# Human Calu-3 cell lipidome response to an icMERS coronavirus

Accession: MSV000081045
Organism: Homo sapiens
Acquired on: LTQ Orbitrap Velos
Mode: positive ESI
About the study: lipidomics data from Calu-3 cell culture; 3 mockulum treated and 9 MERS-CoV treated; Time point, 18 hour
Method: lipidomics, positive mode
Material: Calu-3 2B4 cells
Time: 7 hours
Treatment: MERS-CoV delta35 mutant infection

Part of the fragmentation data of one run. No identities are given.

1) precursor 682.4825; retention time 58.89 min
214.2348[6.1]
311.2691[32.7]
521.3371[7.1]
538.7321[6.4]
562.7929[12.6]
572.1652[10.2]
622.8196[10.9]
628.7486[12.0]
664.8669[70.4]
665.6808[100.0]

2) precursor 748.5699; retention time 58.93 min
183.9801[10.3]
185.0077[2.6]
605.6356[9.6]
606.6758[14.6]
607.6281[100.0]

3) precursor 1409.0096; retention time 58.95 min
450.3858[26.3]
655.4635[9.6]
745.9136[16.6]
746.6969[100.0]
776.4586[9.1]
807.6589[23.6]
814.8246[5.5]
1268.0930[25.0]
1365.1919[7.0]
1390.9570[34.2]

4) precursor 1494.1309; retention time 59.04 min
605.6276[70.7]
606.6019[100.0]
607.5907[43.7]
734.6332[3.0]
745.6530[4.1]
746.6331[39.0]
747.6525[70.8]
748.6792[30.6]
788.8687[2.0]
1348.0801[2.0]

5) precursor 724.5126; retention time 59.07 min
361.3135[30.6]
364.2803[100.0]
386.2332[6.0]
577.6861[16.1]
578.7250[6.4]
599.6541[20.5]
600.6485[34.3]
663.5129[5.0]
681.6098[78.7]
706.6903[19.2]

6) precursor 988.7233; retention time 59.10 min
352.3231[12.0]
628.6871[10.9]
646.6761[22.2]
664.6438[10.1]
824.6667[8.6]
826.7256[15.0]
929.0021[11.0]
945.1660[11.5]
970.9097[100.0]
971.9477[11.6]

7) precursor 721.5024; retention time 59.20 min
184.0096[100.0]
185.0533[10.8]
579.6286[3.1]
580.6257[13.6]
597.6696[5.5]
623.6730[2.4]
663.5505[2.3]
703.8104[2.1]
704.6813[2.8]

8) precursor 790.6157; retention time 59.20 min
184.0171[100.0]
184.9939[18.8]
185.9965[2.9]
406.3707[3.9]
605.6428[3.1]

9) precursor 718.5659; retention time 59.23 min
184.0530[57.6]
339.3224[18.8]
340.3221[28.1]
378.3362[79.7]
379.3225[100.0]
380.3006[40.4]
393.3286[22.5]
577.6094[27.5]
699.6086[22.6]
700.6407[27.4]

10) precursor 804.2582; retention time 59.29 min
183.9853[2.9]
236.9944[23.4]
387.2800[2.6]
392.3067[3.1]
418.3016[7.6]
533.1559[3.6]
605.6226[30.2]
753.9216[3.0]
755.1846[100.0]
760.5845[3.4]

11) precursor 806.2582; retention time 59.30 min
163.0601[3.4]
184.0729[15.2]
237.0789[100.0]
238.0793[27.2]
239.0753[25.1]
311.0971[5.8]
312.0981[2.3]
313.0951[2.5]
665.5454[2.2]

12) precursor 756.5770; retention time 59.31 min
146.9816[47.5]
184.0730[56.1]
363.2886[51.3]
364.2922[86.7]
365.2948[58.2]
393.2961[14.3]
394.2979[9.9]
551.5479[27.5]
573.4764[23.9]
697.5161[100.0]

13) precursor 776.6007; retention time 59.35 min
120.9659[14.9]
145.9975[5.8]
164.0081[43.0]
184.0730[100.0]
307.2987[6.5]
414.2735[11.4]
465.2365[12.4]
613.5543[13.0]
635.5362[25.2]
733.5125[89.9]

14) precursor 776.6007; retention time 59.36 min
184.0137[19.8]
385.3012[6.1]
392.3535[14.0]
414.3207[9.7]
483.3229[3.6]
591.6581[11.5]
635.6502[14.4]
653.6752[7.0]
732.9344[8.1]
733.5858[100.0]

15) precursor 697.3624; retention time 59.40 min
305.3055[21.0]
323.3071[100.0]
340.0065[31.4]
599.6240[2.7]
678.6551[2.6]
680.2137[60.0]

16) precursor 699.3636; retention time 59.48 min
280.2756[6.4]
294.3558[6.4]
323.3405[77.4]
324.3718[39.9]
325.3443[46.1]
339.9883[17.8]
341.0548[11.2]
342.0377[22.6]
680.9678[15.8]
682.2516[100.0]

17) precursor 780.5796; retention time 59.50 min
387.3871[23.8]
388.3779[37.9]
392.3994[89.3]
393.3821[100.0]
394.3756[41.6]
418.4031[52.6]
639.6987[84.9]
721.6229[36.4]
761.7186[22.0]
762.7106[39.6]

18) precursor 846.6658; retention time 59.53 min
183.9970[9.7]
659.6755[3.3]
660.8821[7.3]
661.7142[100.0]
705.6645[87.5]
786.8859[10.6]
787.6787[62.3]
788.7053[8.8]
803.6337[23.9]
828.7444[4.3]

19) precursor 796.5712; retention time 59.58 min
184.0730[100.0]
185.0766[2.7]
203.1791[3.1]
369.3358[20.9]
370.3390[3.0]
655.5656[36.0]
656.5687[11.0]

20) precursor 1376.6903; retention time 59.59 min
297.2228[22.3]
550.2858[61.4]
608.3611[21.5]
614.6870[33.2]
850.8722[21.5]
963.7109[30.7]
1012.9153[25.1]
1303.0573[38.9]
1319.1500[21.9]
1358.9419[100.0]

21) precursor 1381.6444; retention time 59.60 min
568.7031[12.8]
811.8560[5.7]
814.0922[34.6]
814.8490[100.0]
816.6145[5.9]
844.5935[8.1]
1322.3672[15.0]
1350.3751[6.4]
1363.1147[11.0]
1364.2244[11.6]

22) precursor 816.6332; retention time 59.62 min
183.9930[100.0]
184.9834[23.3]
185.9801[7.9]
369.1313[2.9]
693.5659[5.4]
757.5904[15.1]
773.5832[5.9]

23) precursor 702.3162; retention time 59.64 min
339.3267[30.1]
364.2740[100.0]
390.3735[3.4]
392.3081[3.3]
684.6227[13.3]

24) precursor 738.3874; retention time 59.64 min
120.9659[23.1]
164.0081[46.5]
184.0731[13.2]
266.2839[20.4]
267.2874[16.3]
293.2833[12.2]
294.3150[100.0]
295.3183[85.4]
575.5395[17.5]
695.4958[49.1]

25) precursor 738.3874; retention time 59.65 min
294.3326[18.6]
295.2954[19.3]
361.3683[4.8]
378.3046[15.5]
400.3264[5.9]
615.6266[5.0]
679.6077[5.8]
694.9392[5.7]
695.6128[100.0]
720.6757[6.3]

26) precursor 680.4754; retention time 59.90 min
311.3331[12.3]
410.4682[16.5]
583.6576[11.2]
620.6273[9.7]
622.5466[13.6]
624.5312[26.6]
645.7013[14.6]
661.8243[14.6]
662.6701[100.0]
663.6004[43.9]

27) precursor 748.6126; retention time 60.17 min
184.0007[100.0]
184.9917[20.0]
186.0145[6.0]
364.2957[8.7]
385.3934[4.7]
605.6458[2.3]
606.6664[2.3]
607.6826[18.9]
705.6907[2.9]
730.7480[2.8]

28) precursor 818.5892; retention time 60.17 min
146.9816[15.3]
184.0730[100.0]
185.0767[9.5]
186.0773[7.3]
371.2249[12.1]
387.2886[14.8]
613.5543[5.6]
635.5364[15.8]
677.5458[12.1]
759.5274[26.6]

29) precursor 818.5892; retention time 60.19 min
184.0300[5.2]
387.3801[7.6]
432.4171[25.0]
619.6865[3.4]
633.7109[100.0]
677.7703[7.5]
695.5556[3.2]
759.6511[44.9]
775.6545[13.6]
800.6685[5.5]

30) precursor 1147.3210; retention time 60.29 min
341.0629[17.1]
355.1341[46.6]
429.1278[30.4]
430.1057[14.4]
431.1507[13.5]
505.1161[22.7]
798.6934[10.7]
871.2296[9.3]
1070.2828[9.8]
1113.2327[100.0]

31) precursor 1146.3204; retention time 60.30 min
281.0790[26.0]
341.0491[20.8]
354.9626[69.9]
429.1021[59.4]
503.1844[29.2]
1086.1490[16.6]
1110.1521[39.1]
1111.2942[100.0]
1128.0804[24.3]
1129.0542[17.2]

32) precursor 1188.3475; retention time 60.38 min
724.6991[100.0]
735.7951[54.7]
802.7617[45.4]
835.5850[50.4]
970.2735[43.9]
998.9557[52.5]
1097.6914[66.7]
1129.0511[56.5]
1145.8584[46.0]
1180.8926[47.0]

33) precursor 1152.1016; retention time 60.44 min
587.6140[100.0]

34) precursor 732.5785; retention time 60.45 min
184.0471[20.8]
364.3351[73.7]
365.3269[100.0]
366.3072[49.0]
368.3926[35.1]
369.3836[22.3]
392.3907[48.4]
393.3586[72.2]
394.3376[41.9]
714.6953[51.8]

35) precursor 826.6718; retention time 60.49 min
120.9659[2.8]
164.0082[6.2]
184.0730[100.0]
185.0766[21.7]
186.0774[6.8]
222.0135[4.0]
487.2213[2.8]
685.5519[9.1]
783.5282[21.3]

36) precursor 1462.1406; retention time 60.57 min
392.3974[37.7]
462.3698[19.5]
590.8450[14.3]
730.7706[68.3]
731.7985[100.0]
732.7031[65.4]
980.6954[13.9]
982.2556[20.1]
983.0835[36.5]
1321.3892[17.6]

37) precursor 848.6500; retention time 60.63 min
124.9998[3.4]
184.0731[100.0]
185.0767[2.6]
848.6573[46.8]

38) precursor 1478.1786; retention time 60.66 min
605.7474[27.9]
606.7167[41.6]
703.7987[30.0]
706.6539[66.7]
720.7640[32.7]
748.8057[100.0]
772.8162[88.8]
773.6693[27.6]
774.7775[58.3]
1460.3407[34.7]

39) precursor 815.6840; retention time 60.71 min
184.0288[100.0]
185.0131[24.3]
186.0083[8.5]
797.7578[23.4]

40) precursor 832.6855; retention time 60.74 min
183.9929[40.7]
386.3002[23.4]
446.4047[58.3]
447.3967[100.0]
448.4146[52.8]
633.6315[23.4]
647.6865[16.8]
691.6747[23.4]
773.6371[21.6]
814.7101[33.7]

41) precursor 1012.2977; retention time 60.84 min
388.0346[78.7]
389.0314[100.0]
468.1129[29.5]
501.7382[28.8]
601.0885[27.4]
608.1504[27.2]
675.7342[32.1]
735.2705[29.2]
800.6066[26.8]
819.2988[26.5]

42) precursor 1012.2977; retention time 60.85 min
280.9984[35.5]
355.0352[45.6]
356.0764[32.0]
429.1052[74.5]
430.0807[58.7]
503.1131[56.5]
504.1289[53.2]
963.2964[30.5]
964.3233[100.0]
978.3787[33.7]

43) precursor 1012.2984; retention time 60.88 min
281.1351[31.5]
340.9756[21.8]
355.0786[54.9]
371.1881[15.7]
429.0709[100.0]
445.2081[16.4]
503.2385[68.6]
962.3970[17.8]
963.2698[75.4]
977.3838[20.8]

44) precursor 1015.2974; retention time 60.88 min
355.1001[31.9]
356.0945[26.8]
429.1548[49.2]
430.1623[43.1]
431.1830[46.2]
504.2292[29.0]
505.2189[38.4]
506.1896[26.5]
966.2994[100.0]
980.3538[29.2]

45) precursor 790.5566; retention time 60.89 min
183.9654[100.0]
184.9613[22.1]
185.9936[5.1]
605.6058[54.1]
649.6557[2.4]
692.5857[2.6]
731.6796[2.6]
747.5173[13.3]
771.6882[5.8]
772.7128[2.2]

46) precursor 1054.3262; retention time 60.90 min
282.1022[18.4]
283.2202[26.3]
450.3119[20.6]
670.5630[19.9]
770.7592[23.9]
994.8725[20.6]
995.9393[20.5]
1019.6829[100.0]
1036.8180[23.7]
1037.9465[97.9]

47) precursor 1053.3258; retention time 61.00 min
606.9113[15.7]
629.2473[14.2]
741.7039[19.9]
871.7402[21.2]
965.0821[19.7]
991.8698[18.8]
1017.7556[51.3]
1034.8929[20.2]
1035.8435[100.0]
1036.8647[15.3]

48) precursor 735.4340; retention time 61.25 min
95.0851[6.7]
97.1007[3.9]
109.1008[4.9]
111.1164[2.8]
123.1165[3.1]
146.9816[8.6]
184.0730[100.0]
185.0766[14.4]
307.2990[2.5]
322.0137[9.3]

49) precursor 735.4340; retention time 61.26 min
184.0384[72.2]
322.0261[24.9]
361.4112[31.9]
379.3867[100.0]
592.7184[13.0]
593.7028[30.9]
594.6783[30.3]
611.6418[21.0]
637.6868[17.8]
718.3167[34.9]

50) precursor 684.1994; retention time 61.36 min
149.0448[23.8]
221.0843[43.1]
225.0427[21.9]
281.0511[18.2]
285.0096[13.2]
341.0175[100.0]
355.0696[63.8]
359.0283[61.0]
400.9841[16.3]
429.0883[38.9]

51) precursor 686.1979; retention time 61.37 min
149.0448[45.3]
221.0843[66.5]
341.0175[100.0]
342.0181[56.3]
343.0154[97.1]
355.0696[60.1]
357.0674[61.1]
359.0284[60.7]
361.0259[59.8]
431.0866[47.9]

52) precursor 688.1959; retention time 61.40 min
149.0446[28.6]
221.0843[34.4]
223.0803[30.3]
342.0179[34.2]
343.0151[100.0]
344.0156[40.2]
345.0129[44.0]
357.0673[59.0]
361.0256[59.1]
431.0865[33.8]

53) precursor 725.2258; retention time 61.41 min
361.3536[33.0]
362.3120[14.4]
364.2315[100.0]
365.3080[36.6]
600.6445[17.3]
627.6794[15.3]
666.6264[29.1]
681.4397[40.7]
682.5956[20.0]
707.6240[19.1]

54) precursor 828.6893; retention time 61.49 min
95.0852[4.2]
120.9659[24.6]
124.9997[6.3]
164.0082[16.2]
176.9920[4.1]
184.0731[100.0]
185.0768[5.9]
335.3304[7.2]
489.2372[5.7]
687.5690[4.1]

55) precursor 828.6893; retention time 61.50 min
183.9712[8.3]
442.3253[6.7]
507.2791[2.8]
629.6740[5.9]
666.6934[59.4]
687.6157[16.0]
705.6288[8.8]
785.5756[100.0]
810.7399[4.1]
828.6974[7.5]

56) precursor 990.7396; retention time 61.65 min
648.6908[69.8]
649.2949[11.1]
666.6219[13.2]
732.8097[7.9]
810.7234[33.0]
828.6739[16.7]
930.9454[16.0]
932.7700[9.2]
972.7132[100.0]
973.6840[10.7]

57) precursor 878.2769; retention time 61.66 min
184.0070[2.7]
237.0506[23.9]
311.1208[3.1]
533.1682[2.0]
607.2990[5.7]
796.7805[2.1]
828.3505[13.3]
829.3109[100.0]

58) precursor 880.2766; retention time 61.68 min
163.0604[4.0]
184.0731[5.5]
207.0688[3.1]
223.0637[4.7]
225.0438[2.3]
237.0791[100.0]
238.0794[24.7]
239.0755[21.7]
311.0973[4.0]

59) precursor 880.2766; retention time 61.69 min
237.0267[14.1]
238.0535[4.4]
239.0439[3.7]
609.2049[3.7]
830.4238[13.6]
831.2831[100.0]

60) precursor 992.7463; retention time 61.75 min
631.9429[19.1]
649.6506[55.4]
810.8159[60.4]
838.8989[22.0]
932.6956[40.2]
933.6618[36.4]
934.6981[21.2]
958.0613[20.5]
974.8859[100.0]
975.7921[62.5]

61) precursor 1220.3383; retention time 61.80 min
355.1638[51.4]
356.1570[29.2]
429.1953[50.0]
430.1636[25.9]
445.2734[17.2]
503.2047[17.5]
504.1797[25.9]
814.2995[16.3]
1185.4528[56.6]
1186.4044[100.0]

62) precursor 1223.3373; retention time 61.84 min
281.1347[26.1]
355.1672[17.7]
429.2224[16.4]
430.2427[23.1]
431.1371[16.6]
503.2051[17.8]
920.3622[13.7]
1187.0793[23.1]
1188.3528[100.0]
1206.1908[13.1]

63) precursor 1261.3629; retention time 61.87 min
796.6796[56.3]
827.7537[100.0]
837.7062[60.4]
848.8052[46.2]
1148.9999[52.8]
1173.5554[38.1]
1188.0853[38.9]
1202.4193[78.0]
1220.0714[46.8]
1244.0537[43.8]

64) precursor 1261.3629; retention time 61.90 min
817.0340[39.0]
838.8115[25.0]
839.8154[30.2]
849.0250[23.7]
886.2747[28.1]
965.1234[37.6]
1099.3510[46.5]
1173.1454[72.3]
1235.0334[22.0]
1243.6989[100.0]

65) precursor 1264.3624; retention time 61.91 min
818.3412[32.0]
838.1960[29.8]
838.9525[27.7]
930.7776[27.1]
1021.7460[30.0]
1193.9232[30.4]
1204.8184[34.8]
1246.2642[92.4]
1247.0917[42.5]
1264.3623[100.0]

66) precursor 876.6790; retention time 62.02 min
183.9974[100.0]
691.7136[7.4]
693.6655[4.0]
734.7704[3.6]
735.7178[23.0]
794.7324[4.1]
816.7448[8.2]
817.7625[9.5]
818.9420[4.0]
858.7820[6.2]

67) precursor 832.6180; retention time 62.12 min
359.2987[14.4]
387.3237[9.1]
420.4360[4.4]
446.3822[36.1]
472.4379[8.4]
474.4426[100.0]
633.6795[3.7]
691.6974[3.6]
773.6148[2.4]
814.7170[18.8]

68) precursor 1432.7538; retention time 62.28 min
746.2440[63.7]
762.8129[85.4]
785.0194[77.0]
1063.1576[63.5]
1073.2211[54.3]
1144.8625[65.0]
1161.0068[76.3]
1161.9561[100.0]
1372.1200[55.0]
1414.9666[67.4]

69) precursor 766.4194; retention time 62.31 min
120.9658[12.0]
146.9816[16.6]
164.0081[17.8]
184.0730[100.0]
294.3151[8.0]
322.3463[9.3]
323.3497[8.4]
668.4745[24.3]
707.4982[10.6]
723.5281[13.3]

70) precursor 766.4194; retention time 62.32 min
183.9919[22.2]
406.4822[4.9]
625.6073[33.4]
641.7097[22.6]
642.8002[8.6]
668.5869[47.7]
707.5671[84.8]
723.6255[100.0]
748.7456[6.8]
749.6487[6.4]

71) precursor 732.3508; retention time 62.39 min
184.0169[100.0]
340.4144[5.7]
364.3412[5.4]
365.3878[6.1]
392.3469[23.6]
393.3746[26.6]
394.3870[12.7]
591.6574[66.7]
714.0074[11.4]
714.7131[15.1]

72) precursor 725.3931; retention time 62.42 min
333.3615[27.4]
339.9963[29.8]
351.3181[100.0]
706.4850[3.3]
707.6792[12.4]
708.3915[31.1]

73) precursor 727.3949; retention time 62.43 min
333.3966[31.8]
334.3540[18.3]
335.3862[14.0]
341.0576[19.6]
342.0081[26.8]
351.4119[100.0]
352.3284[49.6]
353.4249[87.6]
709.8167[38.8]
710.4971[76.5]

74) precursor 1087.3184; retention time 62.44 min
355.0776[67.8]
356.0984[30.2]
357.1117[36.0]
429.2427[36.1]
430.2474[28.4]
431.1590[27.8]
503.2431[25.5]
1038.4099[34.0]
1039.3801[100.0]
1053.2413[30.4]

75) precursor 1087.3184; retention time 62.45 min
281.0186[40.3]
355.0888[100.0]
356.1545[53.9]
429.1402[68.4]
430.1207[39.0]
503.0883[54.8]
504.2162[39.7]
1037.6875[46.9]
1038.3380[81.3]
1052.2878[45.3]

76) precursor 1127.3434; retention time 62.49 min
784.5619[33.1]
996.6094[25.5]
1040.1321[68.9]
1040.9650[34.7]
1052.0917[26.8]
1067.8993[64.5]
1092.2773[29.9]
1106.2980[29.7]
1110.3164[100.0]
1111.2025[93.9]

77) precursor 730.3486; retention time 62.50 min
339.3018[24.4]
364.2830[20.2]
367.3273[7.2]
390.2840[2.1]
391.4421[2.6]
392.3405[100.0]
711.7485[2.6]
712.6495[16.3]

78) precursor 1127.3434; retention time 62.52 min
838.8838[25.3]
894.5261[19.6]
1039.1061[100.0]
1066.6813[22.9]
1067.7729[33.3]
1068.8436[30.7]
1091.4297[19.3]
1098.0431[14.9]
1108.9478[96.8]
1110.2056[87.4]

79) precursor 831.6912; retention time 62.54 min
183.9814[100.0]
668.7952[2.0]
669.7473[9.3]
690.7670[2.5]
787.6816[7.4]
788.6545[16.2]
813.7487[35.0]

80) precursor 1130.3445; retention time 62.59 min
968.1067[31.8]
1026.0624[69.2]
1041.5748[33.8]
1042.2534[88.0]
1045.8347[32.6]
1070.3470[61.1]
1071.9797[29.2]
1112.1108[85.3]
1112.8566[59.2]
1114.1254[100.0]

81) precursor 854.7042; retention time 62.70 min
146.9819[3.1]
184.0730[73.8]
185.0767[12.2]
186.0777[4.0]
207.9982[2.1]
222.0140[2.0]
670.6088[13.4]
671.6130[100.0]
794.6047[4.7]
795.6049[57.0]

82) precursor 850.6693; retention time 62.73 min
124.9998[1.1]
184.0732[39.6]
185.0769[1.8]
850.6727[100.0]

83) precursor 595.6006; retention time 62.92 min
310.3776[100.0]
311.3463[43.2]
312.3417[5.8]
327.3924[18.9]
328.3725[29.4]
329.3785[9.1]
576.7043[9.4]
577.6924[9.8]

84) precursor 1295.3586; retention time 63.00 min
341.0557[13.1]
355.0951[24.6]
356.0862[21.4]
429.1246[20.3]
430.1645[29.8]
503.1943[13.1]
1245.3036[19.1]
1260.2073[23.2]
1261.2461[100.0]
1278.3960[15.8]

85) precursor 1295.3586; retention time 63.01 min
355.1444[44.4]
356.1462[18.1]
371.1735[14.3]
429.1378[35.2]
430.1875[19.0]
503.1845[19.2]
504.1932[19.8]
1244.0566[16.5]
1259.7006[100.0]
1260.5133[76.2]

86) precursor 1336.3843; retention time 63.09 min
704.7492[44.5]
892.9872[50.4]
939.9450[46.6]
942.5176[46.9]
951.3068[63.7]
978.9636[61.4]
1226.3854[41.8]
1281.8684[50.4]
1319.0576[43.5]
1320.0858[100.0]

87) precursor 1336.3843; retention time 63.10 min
385.2943[35.0]
392.4829[38.3]
794.7224[35.6]
1174.2527[57.8]
1207.0448[36.3]
1218.4910[75.8]
1248.0110[77.6]
1276.2391[85.9]
1277.5112[70.9]
1318.2341[100.0]

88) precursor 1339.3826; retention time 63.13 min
673.6218[87.0]
784.2505[56.6]
792.6575[64.0]
973.8712[66.3]
1179.2291[68.3]
1191.3729[55.7]
1322.1254[78.0]
1323.3577[86.8]
1324.1493[100.0]
1324.8713[59.2]

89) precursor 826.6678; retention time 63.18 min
183.9521[100.0]
221.9256[3.6]
627.5991[22.4]
643.7795[4.5]
664.7393[2.9]
685.6902[83.1]
725.5618[8.8]
766.7007[41.0]
767.6838[83.8]
808.7255[2.6]

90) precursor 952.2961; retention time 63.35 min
237.0504[17.6]
311.1028[2.9]
607.2274[3.3]
622.6462[2.1]
632.6035[2.4]
681.2087[7.1]
902.4054[13.2]
903.2921[100.0]

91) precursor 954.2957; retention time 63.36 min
163.0603[4.4]
207.0677[2.4]
223.0636[3.3]
237.0790[100.0]
238.0794[25.5]
239.0755[19.5]
311.0971[5.5]
312.0976[2.1]

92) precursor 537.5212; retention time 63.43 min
127.0310[13.1]
141.0592[17.1]
155.0974[19.1]
169.1137[14.7]
225.1937[33.0]
239.1882[15.6]
263.2566[27.8]
281.2421[100.0]
297.2753[36.8]
519.5704[22.6]

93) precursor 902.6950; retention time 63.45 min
184.0123[100.0]
592.5573[6.8]
719.8605[3.4]
842.0544[6.6]
842.7309[29.4]
843.7207[14.0]
845.5258[3.0]
846.6541[2.5]
884.0540[3.9]
884.8862[5.4]

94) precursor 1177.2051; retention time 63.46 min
967.1194[9.9]
1041.0764[40.5]
1055.2131[14.4]
1071.1982[13.7]
1129.1055[56.4]
1142.6337[29.7]
1143.3385[100.0]
1145.3208[15.1]
1160.1227[7.5]
1161.1052[13.8]

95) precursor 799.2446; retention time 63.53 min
124.9998[3.4]
146.9817[20.2]
184.0731[100.0]
185.0767[10.2]
265.2710[3.5]
593.5866[8.1]
594.5908[4.0]
615.5648[3.1]
739.5582[11.7]
740.5572[3.9]

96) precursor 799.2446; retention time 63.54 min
184.0251[19.8]
615.7524[4.5]
657.8098[4.1]
658.8098[2.2]
738.9779[5.2]
739.7006[100.0]
740.6947[40.9]
755.6921[2.4]
780.8848[2.7]
781.8058[4.0]

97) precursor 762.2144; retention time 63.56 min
149.0448[13.0]
184.0731[100.0]
185.0769[13.7]
221.0842[8.2]
281.0508[13.0]
282.0515[9.2]
283.0481[15.6]
301.0590[9.2]
343.0150[13.1]
417.0343[9.8]

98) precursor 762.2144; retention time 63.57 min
183.9977[58.1]
281.0368[56.4]
282.0324[41.4]
283.0311[89.8]
431.1374[47.3]
433.1237[29.0]
505.1641[80.9]
506.1644[49.6]
507.1424[75.0]
620.6962[100.0]

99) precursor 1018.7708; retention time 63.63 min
496.7479[56.4]
497.7158[22.0]
522.7915[47.9]
523.7322[41.6]
676.8206[21.2]
856.7693[99.7]
958.9843[37.3]
960.8580[50.5]
962.7981[20.9]
1000.9368[100.0]

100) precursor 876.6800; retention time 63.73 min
183.9588[54.1]
526.3900[2.3]
691.6844[5.0]
735.6691[100.0]
736.3345[3.1]
816.6890[19.3]
817.6736[12.8]
858.7920[2.3]

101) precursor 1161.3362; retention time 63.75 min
355.0506[64.5]
430.0822[38.5]
430.8321[48.5]
594.2742[50.1]
640.3974[23.9]
676.8818[27.0]
1000.3143[26.7]
1113.2870[100.0]
1127.2345[48.6]
1144.0017[32.0]

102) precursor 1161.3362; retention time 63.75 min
355.3246[23.8]
429.1802[46.1]
430.1800[28.1]
504.1049[13.2]
527.1440[11.9]
985.9625[12.0]
1111.8057[36.1]
1112.4620[100.0]
1126.4067[40.7]
1143.1405[23.4]

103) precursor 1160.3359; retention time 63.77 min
355.1315[62.6]
429.1992[100.0]
503.1904[28.2]
549.5189[26.9]
988.9274[19.6]
1110.5364[36.6]
1111.4275[95.2]
1125.4891[34.1]
1142.1321[82.7]
1143.0438[64.2]

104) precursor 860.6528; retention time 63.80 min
387.3156[22.6]
474.4380[100.0]
500.5225[2.3]
675.6664[2.5]
719.6992[6.5]
801.7166[2.5]
802.8036[2.1]
816.7128[2.2]
842.7083[10.9]

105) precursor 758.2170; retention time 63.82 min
184.0730[91.2]
221.0841[35.6]
281.0506[76.8]
299.0611[45.0]
339.2888[100.0]
341.0172[47.6]
355.0692[41.5]
367.3198[85.7]
395.3510[66.4]
415.0360[49.0]

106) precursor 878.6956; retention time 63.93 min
184.0153[100.0]
184.8726[3.3]
592.6046[3.2]
695.7112[2.3]
735.7510[3.0]
736.7747[9.5]
737.7664[63.4]
818.7744[4.0]
819.8122[7.7]

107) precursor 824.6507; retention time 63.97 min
619.7208[2.3]
641.7259[2.4]
644.7466[19.7]
646.7703[2.1]
662.7811[8.2]
683.7260[11.7]
765.0700[8.7]
765.6757[100.0]
766.3318[4.0]
781.6146[24.5]

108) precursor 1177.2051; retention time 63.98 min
547.4672[23.3]
549.2466[100.0]
550.2527[31.7]
569.4858[22.7]
573.5932[22.0]
650.6450[24.6]
1117.7742[21.7]
1143.9633[18.2]
1158.9072[53.3]
1159.9276[25.7]

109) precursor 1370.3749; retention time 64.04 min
355.0876[54.2]
357.1285[25.4]
371.1479[20.2]
429.1264[72.9]
430.1978[46.7]
431.1634[29.8]
503.2877[29.3]
504.2199[18.6]
1334.8557[62.3]
1335.4888[100.0]

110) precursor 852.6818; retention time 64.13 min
184.0042[43.7]
711.6933[100.0]
712.4514[2.3]
791.8835[4.1]
792.7213[40.5]
793.6788[31.0]
808.6198[3.2]
809.6651[2.5]

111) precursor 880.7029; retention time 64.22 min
184.0003[100.0]
185.0321[21.7]
186.0670[6.2]
739.9008[5.5]
793.6302[3.4]
798.7194[3.4]
820.7618[6.6]
821.7460[11.4]
862.8907[3.6]
871.1115[3.3]

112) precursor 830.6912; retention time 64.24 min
184.0178[100.0]
185.0221[24.5]
186.0175[7.2]
689.7659[10.0]
771.7359[5.6]
787.7040[13.0]
812.8891[3.1]

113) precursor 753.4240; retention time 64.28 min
340.0301[21.9]
361.4339[33.1]
379.3809[100.0]
735.0002[3.2]
736.3300[24.9]

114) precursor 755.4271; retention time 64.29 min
340.0129[21.6]
342.0351[20.4]
361.3989[29.2]
362.4251[17.2]
363.3859[28.2]
379.3906[100.0]
380.4062[58.5]
381.4149[66.8]
695.5503[21.7]
738.4578[53.5]

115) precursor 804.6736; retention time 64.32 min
184.0096[100.0]
184.9725[19.0]
185.9988[2.8]
663.7029[4.5]
680.7128[3.3]

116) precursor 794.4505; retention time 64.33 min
184.0057[32.5]
647.7022[10.0]
653.5392[27.5]
669.6384[14.7]
670.6663[8.2]
696.6311[7.3]
734.6409[11.3]
735.5778[100.0]
751.5826[80.9]
776.7584[7.3]

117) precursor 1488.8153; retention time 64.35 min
629.6853[46.3]
784.9829[42.1]
848.6265[100.0]
870.4546[36.6]
897.5374[54.0]
923.3669[35.5]
1318.2097[39.3]
1430.4153[40.0]
1470.3761[53.1]
1471.3578[34.8]

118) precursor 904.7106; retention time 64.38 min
183.9603[100.0]
592.5246[8.5]
721.6996[3.5]
763.6854[14.1]
822.6208[3.1]
843.7518[4.3]
844.6829[27.6]
845.7223[10.2]
886.8155[5.1]
887.7383[4.2]
